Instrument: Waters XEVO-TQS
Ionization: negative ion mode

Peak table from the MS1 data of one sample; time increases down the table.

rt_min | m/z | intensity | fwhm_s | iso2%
1.71 | 225.285 | 3.8e6 | 13 | -
1.71 | 220.740 | 3.5e6 | 21 | -
1.71 | 226.053 | 3.3e6 | 37 | -
1.71 | 172.660 | 3.3e6 | 21 | -
1.71 | 310.685 | 3.2e6 | 16 | -
1.71 | 217.539 | 3.2e6 | 32 | -
1.71 | 172.916 | 3.1e6 | 24 | -
1.71 | 424.760 | 3.0e6 | 24 | -
1.71 | 225.221 | 3.0e6 | 16 | -
1.71 | 221.252 | 3.0e6 | 40 | -
1.71 | 425.016 | 2.9e6 | 26 | -
1.71 | 298.650 | 2.9e6 | 16 | -
1.71 | 219.011 | 2.8e6 | 21 | -
1.71 | 237.577 | 2.8e6 | 26 | -
1.71 | 218.307 | 2.8e6 | 32 | -
1.71 | 169.011 | 2.8e6 | 18 | -
1.71 | 223.044 | 2.7e6 | 13 | -
1.71 | 175.221 | 2.6e6 | 21 | -
1.71 | 173.172 | 2.5e6 | 16 | -
1.71 | 245.323 | 2.3e6 | 21 | -
1.71 | 196.604 | 2.3e6 | 16 | -
1.71 | 424.632 | 2.2e6 | 26 | -
1.76 | 217.475 | 4.1e6 | 53 | -
1.76 | 218.051 | 3.8e6 | 103 | -
1.76 | 209.792 | 3.6e6 | 34 | -
1.76 | 192.827 | 3.2e6 | 16 | -
1.76 | 218.691 | 3.1e6 | 24 | -
1.76 | 374.509 | 2.7e6 | 18 | -
1.76 | 193.083 | 2.6e6 | 18 | -
1.76 | 248.652 | 2.4e6 | 29 | -
1.76 | 209.664 | 2.3e6 | 21 | -
1.76 | 249.036 | 2.3e6 | 29 | -
1.80 | 226.117 | 3.4e6 | 21 | -
1.80 | 147.051 | 3.2e6 | 29 | -
1.80 | 424.888 | 2.9e6 | 37 | -
1.85 | 210.048 | 3.4e6 | 18 | -
1.85 | 209.600 | 3.3e6 | 16 | -
1.85 | 209.984 | 3.2e6 | 26 | -
1.85 | 147.179 | 2.7e6 | 26 | -
1.85 | 168.691 | 2.4e6 | 41 | -
